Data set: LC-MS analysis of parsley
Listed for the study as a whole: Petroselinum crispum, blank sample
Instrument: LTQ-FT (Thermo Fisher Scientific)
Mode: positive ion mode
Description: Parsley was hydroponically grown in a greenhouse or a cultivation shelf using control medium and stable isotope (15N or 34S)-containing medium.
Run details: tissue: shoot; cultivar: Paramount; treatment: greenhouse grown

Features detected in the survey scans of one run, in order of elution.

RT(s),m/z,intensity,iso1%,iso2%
584,581.579,1.7e5,-,-
588,265.015,3.0e5,25,-
588,526.171,1.6e5,-,-
595,280.993,3.0e5,10,19
595,843.098,1.6e5,-,-
595,964.826,1.5e5,-,-
595,517.718,1.5e5,-,-
595,614.740,1.4e5,-,-
597,581.579,1.7e5,-,-
597,962.247,1.6e5,-,-
597,650.002,1.5e5,-,-
597,562.952,1.5e5,-,-
597,526.192,1.4e5,-,-
597,959.681,1.4e5,-,-
599,526.177,1.6e5,-,-
599,257.977,1.5e5,-,-
601,213.018,1.9e5,-,-
601,649.972,1.7e5,-,-
601,581.560,1.7e5,-,-
650,542.731,3.7e5,7,45
650,458.770,3.6e5,-,-
650,626.692,3.3e5,21,52
650,710.654,2.3e5,25,65
650,794.615,1.5e5,36,81
650,878.577,1.4e5,28,83
660,464.726,2.0e5,-,-
662,380.765,2.1e5,-,-
662,296.804,1.9e5,-,-
664,548.688,1.8e5,-,-
664,632.649,1.7e5,-,-
676,206.886,2.2e5,-,-
683,464.736,1.4e5,-,-
683,594.703,1.4e5,-,-
688,712.652,3.1e5,-,-
688,794.615,2.9e5,-,-
688,878.577,2.2e5,-,-
690,290.847,8.6e5,2,26
690,374.808,7.8e5,4,31
690,458.770,7.6e5,5,40
690,542.731,6.7e5,6,53
690,626.693,6.1e5,14,54
690,710.654,4.3e5,-,-
690,206.886,2.7e5,-,-
690,796.613,2.1e5,15,26
690,880.575,1.8e5,-,-
705,331.101,1.9e5,-,-
705,185.032,1.5e5,-,-
709,147.076,5.5e5,-,-
709,330.142,1.5e5,-,-
711,843.098,1.5e5,-,-
713,293.145,3.1e6,9,2
713,585.283,5.4e5,16,-
713,147.076,4.5e5,-,-
713,964.827,1.7e5,-,-
713,585.785,1.6e5,55,-
713,581.556,1.5e5,-,-
713,649.971,1.5e5,-,-
713,526.171,1.5e5,-,-
715,526.163,1.6e5,-,-
715,649.960,1.6e5,-,-
715,962.246,1.5e5,-,-
715,562.953,1.5e5,-,-
715,614.741,1.4e5,-,-
717,489.192,4.5e5,17,-
721,581.568,1.5e5,-,-
721,651.244,1.4e5,-,-
725,258.110,3.4e5,-,-
727,490.176,4.1e5,17,-
727,652.228,3.0e5,24,-
727,148.060,2.7e5,-,-
729,492.191,5.7e5,15,-
731,148.060,3.0e5,-,-
734,330.139,2.1e5,-,-
741,365.165,1.0e6,13,-
743,183.086,8.4e5,7,1
743,221.042,2.2e5,8,7
747,183.086,8.2e5,8,-
749,383.095,4.2e5,13,6
749,345.139,3.5e5,12,-
749,689.270,1.8e5,31,-
751,362.165,1.9e5,13,-
753,543.131,5.2e5,18,8
753,522.202,3.5e5,17,-
753,652.228,2.5e5,20,-
753,887.262,1.9e5,31,-
753,507.191,1.5e5,22,-
755,325.113,6.7e5,-,-
755,687.254,4.7e5,25,-
755,525.202,3.6e5,16,-
755,667.228,3.6e5,27,-
755,1047.300,2.1e5,47,15
755,649.218,1.9e5,24,-
757,685.238,7.7e5,27,-
757,505.176,1.6e5,21,-
761,657.244,1.7e5,30,-
778,255.097,1.5e5,11,-
781,276.119,1.4e5,8,-
783,685.239,1.6e5,29,-
785,286.092,1.8e6,10,2
787,649.218,5.3e5,26,5
